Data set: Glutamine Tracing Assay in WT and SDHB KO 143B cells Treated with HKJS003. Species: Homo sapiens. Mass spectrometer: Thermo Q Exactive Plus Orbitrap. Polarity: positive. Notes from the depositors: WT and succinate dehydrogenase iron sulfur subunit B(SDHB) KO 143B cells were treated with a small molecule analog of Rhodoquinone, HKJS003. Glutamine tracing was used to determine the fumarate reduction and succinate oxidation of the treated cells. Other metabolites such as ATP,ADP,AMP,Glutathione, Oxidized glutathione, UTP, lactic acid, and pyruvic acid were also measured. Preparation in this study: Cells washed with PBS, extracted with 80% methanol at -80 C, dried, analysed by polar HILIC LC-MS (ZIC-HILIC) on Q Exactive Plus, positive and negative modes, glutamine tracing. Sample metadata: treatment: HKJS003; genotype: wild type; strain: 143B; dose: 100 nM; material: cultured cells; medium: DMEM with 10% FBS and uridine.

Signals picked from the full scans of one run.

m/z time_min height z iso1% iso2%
74.097 0.10 7.7e6 - - -
83.061 0.37 5.5e5 - - -
118.087 0.39 6.2e6 - - -
88.076 0.44 3.0e6 - - -
104.107 0.44 9.8e5 - - -
74.097 0.46 7.5e6 - - -
90.092 0.46 5.1e5 - - -
83.061 0.63 4.7e5 - - -
74.097 0.73 6.5e6 - - -
113.108 0.76 6.4e5 - - -
74.097 0.78 6.7e6 - - -
104.107 0.88 5.2e5 - - -
83.061 0.88 4.9e5 - - -
74.097 0.90 7.2e6 - - -
74.097 1.05 7.5e6 - - -
104.107 1.12 1.6e6 1 6 -
86.097 1.12 6.0e5 - - -
113.108 1.22 6.9e5 - - -
157.170 1.29 2.4e6 1 10 -
83.061 1.37 4.9e5 - - -
104.107 1.39 1.4e6 - - -
158.154 1.44 3.3e6 - - -
74.097 1.46 7.0e6 - - -
88.076 1.46 3.1e6 - - -
74.097 1.76 6.6e6 - - -
74.097 1.80 6.8e6 - - -
339.289 1.88 1.5e6 1 24 -
385.274 1.88 6.9e5 1 25 -
838.559 1.88 5.5e5 1 49 -
520.355 1.90 8.9e5 1 32 -
904.590 1.93 5.9e5 1 41 25
627.535 1.93 4.7e5 1 51 20
680.481 1.95 6.5e5 1 49 12
750.543 1.95 5.8e5 1 43 -
708.512 1.95 5.5e5 1 47 11
663.454 1.97 8.6e5 1 42 10
724.528 1.97 7.1e5 1 50 20
768.553 1.97 4.8e5 1 53 -
766.537 1.97 4.8e5 1 50 -
391.284 2.00 5.5e6 1 26 41
436.342 2.00 1.9e6 1 30 4
149.023 2.00 1.9e6 1 10 -
834.599 2.00 1.5e6 1 54 -
744.554 2.00 8.1e5 1 42 -
830.569 2.00 4.8e5 1 66 -
784.585 2.02 5.0e6 1 49 -
808.584 2.02 4.1e6 1 53 -
810.599 2.02 2.5e6 1 50 -
794.604 2.02 2.3e6 1 50 -
806.569 2.02 2.3e6 1 51 -
832.585 2.02 2.1e6 1 52 -
792.589 2.02 1.8e6 1 47 -
796.620 2.02 1.3e6 1 49 23
756.554 2.02 1.1e6 1 45 -
766.574 2.02 9.2e5 1 49 -
780.554 2.02 9.0e5 1 51 -
836.615 2.02 8.0e5 1 52 -
820.620 2.02 7.3e5 1 54 -
818.604 2.02 5.3e5 1 66 -
732.554 2.05 1.2e7 1 45 20
758.570 2.05 1.1e7 1 47 -
782.569 2.05 3.2e6 1 52 -
768.588 2.05 3.2e6 1 51 -
770.603 2.05 1.7e6 1 46 -
746.569 2.05 1.6e6 1 46 16
730.539 2.05 1.6e6 1 44 -
376.259 2.05 1.1e6 1 21 -
536.166 2.05 8.6e5 1 50 40
736.568 2.05 7.4e5 1 43 72
81.395 2.05 6.3e5 - - -
718.539 2.05 5.8e5 1 41 -
742.576 2.05 5.5e5 1 41 -
84.285 2.05 5.4e5 - - -
760.585 2.07 2.0e7 1 46 17
786.600 2.07 1.4e7 1 47 23
746.605 2.07 6.1e6 1 43 12
718.574 2.07 4.4e6 1 40 18
744.590 2.07 3.0e6 1 46 -
706.538 2.07 2.5e6 1 41 19
772.621 2.07 1.6e6 1 46 -
704.523 2.07 1.5e6 1 46 -
772.584 2.07 1.2e6 1 48 -
764.597 2.07 1.0e6 1 38 63
84.509 2.07 9.9e5 1 8 -
692.559 2.07 9.9e5 1 41 16
610.184 2.07 9.4e5 1 59 41
678.507 2.07 7.2e5 1 36 20
716.559 2.07 6.8e5 1 53 -
87.400 2.07 6.7e5 - - -
774.599 2.07 6.2e5 1 46 18
354.091 2.07 5.3e5 1 16 -
814.633 2.09 5.2e5 1 48 24
431.095 2.12 8.7e5 1 27 -
184.073 2.12 6.4e5 - - -
701.559 2.14 5.6e5 1 42 -
703.575 2.19 3.5e6 1 42 18
774.635 2.21 7.5e5 1 45 13
331.205 2.21 6.1e5 1 17 -
684.203 2.21 5.4e5 - - -
160.043 2.26 1.7e7 1 7 5
335.106 2.26 1.7e7 1 18 4
380.164 2.26 1.5e7 1 20 4
176.071 2.26 9.7e6 1 11 -
522.356 2.26 1.8e6 1 28 -
114.038 2.26 1.4e6 1 5 -
524.372 2.26 1.3e6 1 28 9
357.088 2.26 7.6e5 1 16 -
352.133 2.26 5.8e5 1 18 -
510.392 2.29 4.9e5 1 25 -
496.340 2.31 2.4e6 1 28 10
273.091 2.33 3.6e6 1 21 2
482.361 2.33 1.2e6 1 29 11
371.327 2.33 5.3e5 1 21 -
300.290 2.36 1.9e6 1 21 -
309.127 2.36 1.3e6 1 17 -
282.279 2.36 8.1e5 1 19 -
74.097 2.38 6.3e6 - - -
226.180 2.38 5.6e5 - - -
343.296 2.41 2.2e6 1 20 -
104.107 2.48 5.9e5 - - -
171.113 2.50 1.6e6 - - -
176.074 2.50 8.5e5 - - -
239.149 2.53 7.5e5 - - -
568.298 2.55 4.7e6 1 38 8
195.123 2.55 5.0e5 1 9 -
118.087 2.58 7.7e6 - - -
90.092 2.60 5.5e5 - - -
74.097 2.63 7.2e6 - - -
88.076 2.63 3.4e6 - - -
114.092 2.70 6.6e5 1 6 -
246.076 2.72 4.9e5 - - -
160.076 2.75 7.9e6 1 11 1
74.097 2.80 6.6e6 - - -
158.154 2.85 3.0e6 - - -
74.097 2.94 6.7e6 - - -
298.097 3.09 2.3e6 1 10 11
158.154 3.11 2.9e6 - - -
174.055 3.14 8.5e5 1 14 -
74.097 3.16 6.3e6 - - -
83.061 3.16 5.3e5 - - -
279.091 3.21 6.1e5 1 12 -
86.097 3.23 7.7e5 - - -
79.022 3.28 2.4e6 1 2 6
114.067 3.28 7.4e5 - - -
123.056 3.31 1.2e7 1 5 -
88.076 3.33 3.1e6 - - -
167.093 3.40 1.0e7 1 7 -
263.096 3.50 5.6e5 1 13 5
178.123 3.53 1.3e7 1 12 1
114.067 3.53 7.4e5 - - -
83.061 3.53 5.3e5 - - -
456.126 3.57 5.6e5 1 23 9
74.097 3.60 6.5e6 - - -
74.097 3.70 6.5e6 - - -
88.076 3.72 3.1e6 - - -
121.040 3.72 5.5e5 1 8 -
74.097 3.82 6.9e6 - - -
170.081 3.87 4.0e7 1 8 1
152.071 3.87 4.9e6 1 9 -
271.075 3.87 2.5e6 1 12 5
104.107 3.87 8.5e5 1 6 -
134.060 3.89 8.6e5 1 9 -
168.066 3.96 7.2e5 1 10 -
150.055 3.96 6.9e5 1 9 -
232.154 4.11 3.3e6 1 14 1
234.161 4.11 2.7e6 1 11 -
236.168 4.11 9.4e5 1 8 -
158.154 4.13 3.1e6 - - -
114.067 4.13 7.2e5 - - -
104.107 4.18 5.4e5 - - -
335.106 4.23 5.3e5 1 16 -
86.097 4.28 7.5e5 - - -
222.116 4.35 1.9e6 1 11 5
114.067 4.35 7.8e5 - - -
144.982 4.38 1.8e6 - - -
146.980 4.38 7.6e5 - - -
74.097 4.45 7.1e6 - - -
90.092 4.47 5.0e5 - - -
104.107 4.50 1.9e6 1 6 -
220.118 4.54 6.5e7 1 10 1
242.100 4.54 8.3e6 1 12 1
202.107 4.54 2.1e6 1 11 -
184.097 4.54 8.6e5 - - -
170.081 4.57 1.6e6 1 10 -
74.097 4.59 6.9e6 - - -
136.062 4.59 1.5e6 1 6 7
353.116 4.59 7.3e5 1 21 -
104.107 4.64 1.0e6 - - -
131.163 4.64 6.4e5 - - -
198.087 4.66 2.2e6 1 9 -
100.113 4.71 4.7e5 - - -
136.048 4.74 1.2e6 1 4 4
227.125 4.74 8.5e5 1 9 -
118.065 4.74 5.8e5 - - -
114.067 4.76 3.9e7 1 4 -
103.055 4.76 1.5e6 - - -
137.046 4.76 8.1e5 1 7 -
115.064 4.76 4.8e5 - - -
121.084 4.78 2.4e6 - - -
83.061 4.81 6.0e5 - - -
218.139 4.83 1.8e6 1 10 -
74.097 4.86 7.4e6 - - -
86.061 4.86 5.6e5 - - -
166.086 4.88 1.3e8 1 10 -
120.081 4.88 9.0e7 1 9 -
149.060 4.88 1.3e6 1 11 -
207.113 4.88 6.7e5 1 13 -
91.055 4.88 5.0e5 - - -
121.078 4.88 4.8e5 - - -
103.055 4.90 5.4e6 1 8 -
144.081 4.90 2.9e6 1 11 9
118.065 4.90 2.5e6 1 7 8
171.113 4.90 2.4e6 - - -
131.049 4.90 1.0e6 1 10 -
167.083 4.90 6.6e5 - - -
88.076 4.93 3.6e6 - - -
234.077 4.93 3.0e6 1 8 5
190.086 4.93 1.0e6 - - -
107.050 4.93 8.9e5 - - -
210.050 4.95 8.6e5 1 9 -
250.051 4.95 7.9e5 1 8 10
166.080 4.95 7.7e5 - - -
146.165 4.95 5.7e5 - - -
141.066 5.02 7.4e5 1 8 -
100.113 5.05 4.9e5 - - -
74.097 5.07 7.7e6 - - -
139.098 5.07 1.4e6 1 7 -
104.107 5.14 9.2e5 - - -
112.051 5.22 2.3e6 1 5 -
220.118 5.22 1.4e6 - - -
154.990 5.22 6.4e5 - - -
113.048 5.22 4.9e5 - - -
83.061 5.22 4.8e5 - - -
86.097 5.24 3.3e6 - - -
228.098 5.31 6.2e5 1 12 -
86.097 5.34 2.3e7 1 4 -
114.067 5.34 8.6e5 - - -
87.094 5.36 2.9e6 - - -
209.092 5.36 9.2e5 1 13 -
100.113 5.36 5.1e5 - - -
86.097 5.41 2.8e7 1 5 -
87.100 5.41 1.5e6 1 4 -
173.129 5.41 7.4e5 1 12 -
132.107 5.41 6.2e5 - - -
221.092 5.41 6.1e5 1 13 -
176.066 5.43 5.5e5 - - -
132.106 5.45 6.2e5 - - -
124.087 5.45 5.2e5 1 9 -
74.097 5.48 6.7e6 - - -
171.113 5.48 2.3e6 - - -
146.165 5.50 7.3e5 - - -
168.090 5.55 3.5e6 1 1 -
264.064 5.55 6.6e5 - - -
101.108 5.55 6.3e5 - - -
152.057 5.55 5.6e5 - - -
226.108 5.58 8.6e6 1 3 1
248.090 5.58 4.5e6 1 3 1
136.064 5.58 1.8e6 - - -
89.055 5.58 9.3e5 - - -
190.074 5.60 6.7e5 - - -
87.094 5.62 4.1e6 - - -
204.123 5.65 1.5e7 1 10 5
133.032 5.65 1.3e6 - - -
123.056 5.65 6.8e5 1 8 -
141.066 5.67 1.1e6 1 9 -
104.053 5.67 6.6e5 - - -
132.102 5.69 8.7e7 1 0 1
86.097 5.69 4.7e7 1 6 1
133.099 5.72 1.1e7 1 7 -
87.094 5.72 6.3e6 1 6 -
133.105 5.72 6.0e6 1 3 -
130.087 5.72 5.0e5 - - -
86.097 5.74 4.5e7 1 6 1
132.098 5.74 5.6e5 - - -
74.097 5.77 8.3e6 - - -
114.067 5.77 9.2e5 - - -
104.107 5.79 1.5e6 - - -
90.092 5.79 7.0e5 1 6 -
118.087 5.81 6.7e7 1 5 -
119.090 5.81 3.8e6 1 2 -
151.055 5.81 8.5e5 - - -
102.055 5.81 7.3e5 - - -
150.058 5.84 4.2e7 1 0 5
133.032 5.84 1.5e7 1 5 4
205.097 5.84 1.2e7 1 13 1
104.053 5.84 3.9e6 1 5 7
151.062 5.84 2.4e6 1 8 -
188.071 5.86 1.4e7 1 12 1
74.097 5.86 8.0e6 - - -
249.061 5.86 6.3e5 1 10 -
146.060 5.86 5.5e5 - - -
227.079 5.86 5.0e5 1 12 -
250.051 5.89 5.9e5 - - -
196.098 5.91 1.3e6 1 5 28
218.080 5.91 6.1e5 - - -
88.076 5.93 3.6e6 - - -
74.097 5.96 8.9e6 - - -
83.061 5.96 5.0e5 1 5 -
131.163 5.98 7.9e5 - - -
139.050 6.06 4.0e6 1 7 -
90.092 6.08 6.3e5 1 6 -
128.954 6.08 4.7e5 - - -
112.051 6.15 1.0e6 1 5 -
266.075 6.15 4.7e5 1 10 -
74.097 6.18 1.0e7 1 5 -
282.120 6.18 6.0e5 1 15 -
90.092 6.22 6.2e5 - - -
123.041 6.25 9.2e5 - - -
128.954 6.25 6.7e5 - - -
74.097 6.32 1.1e7 - - -
72.081 6.37 2.9e6 - - -
104.071 6.37 1.2e6 - - -
75.101 6.39 4.8e5 - - -
130.086 6.42 7.9e5 - - -
136.062 6.42 5.8e5 - - -
72.081 6.44 1.1e7 1 7 -
104.071 6.44 1.3e6 1 6 -
74.097 6.52 9.5e6 - - -
119.084 6.52 2.9e6 - - -
73.085 6.52 1.1e6 - - -
130.086 6.52 1.1e6 1 8 -
162.050 6.52 8.4e5 - - -
159.113 6.52 5.4e5 1 8 -
118.087 6.54 6.3e7 1 5 -
72.081 6.54 2.1e7 1 0 -
73.078 6.54 1.2e6 - - -
113.108 6.56 1.5e6 - - -
123.041 6.56 6.8e5 - - -
88.076 6.59 3.7e6 - - -
119.084 6.59 2.7e6 - - -
90.092 6.59 7.0e5 - - -
111.092 6.59 6.5e5 - - -
114.067 6.61 7.0e5 - - -
306.081 6.61 4.8e5 1 13 -
117.074 6.64 6.9e5 - - -
100.113 6.64 5.8e5 - - -
119.090 6.66 1.6e6 - - -
75.076 6.66 4.6e5 - - -
70.066 6.71 2.5e6 - - -
120.078 6.71 9.2e5 - - -
121.082 6.71 7.2e5 - - -
146.165 6.73 1.3e6 - - -
75.076 6.78 2.2e6 - - -
90.092 6.78 6.9e5 - - -
83.061 6.78 4.9e5 - - -
116.071 6.80 8.9e7 1 0 1
121.088 6.80 3.6e7 1 0 -
122.085 6.80 2.5e7 - - -
117.068 6.80 5.9e6 1 7 8
117.074 6.80 5.3e6 1 15 9
70.066 6.80 3.8e6 1 8 6
74.079 6.80 2.9e6 - - -
120.084 6.80 1.5e6 - - -
120.078 6.80 1.5e6 - - -
250.051 6.80 1.3e6 1 8 9
111.092 6.80 9.0e5 - - -
91.055 6.80 8.6e5 1 12 -
157.097 6.80 5.8e5 - - -
119.081 6.83 2.0e6 - - -
74.097 6.85 1.3e7 1 5 -
182.081 6.88 3.3e7 1 10 1
130.159 6.88 8.9e6 1 9 -
136.076 6.88 8.2e6 1 1 -
165.055 6.88 7.7e6 1 10 -
170.092 6.88 5.1e6 1 7 -
88.076 6.88 3.7e6 - - -
123.044 6.88 3.2e6 1 7 -
234.077 6.88 2.7e6 1 8 6
147.044 6.88 1.6e6 1 11 -
119.049 6.88 1.6e6 1 11 -
113.108 6.88 1.5e6 - - -
91.055 6.88 9.6e5 - - -
137.079 6.88 7.6e5 - - -
95.050 6.88 4.7e5 - - -
74.079 6.90 2.2e6 - - -
226.045 6.90 1.8e6 - - -
90.092 6.90 6.5e5 - - -
118.065 6.90 5.1e5 1 9 -
74.097 6.92 1.3e7 1 5 -
146.165 6.92 1.5e6 - - -
75.100 7.00 5.9e5 - - -
122.081 7.00 5.3e5 - - -
128.071 7.02 1.6e6 1 6 -
86.097 7.02 7.4e5 - - -
104.107 7.02 6.1e5 - - -
74.097 7.07 1.3e7 - - -
123.041 7.07 9.5e5 1 6 16
128.954 7.07 6.0e5 - - -
164.067 7.07 5.1e5 1 8 16
90.092 7.09 6.6e5 - - -
123.041 7.14 1.1e6 1 12 -
162.113 7.19 2.6e7 1 7 1
88.076 7.19 3.7e6 - - -
72.081 7.19 8.1e5 - - -
139.123 7.21 8.7e5 - - -
173.092 7.21 5.0e5 1 9 -
146.118 7.26 3.4e6 1 7 -
160.133 7.26 7.6e5 1 8 -
136.062 7.26 5.3e5 - - -
144.102 7.26 5.0e5 - - -
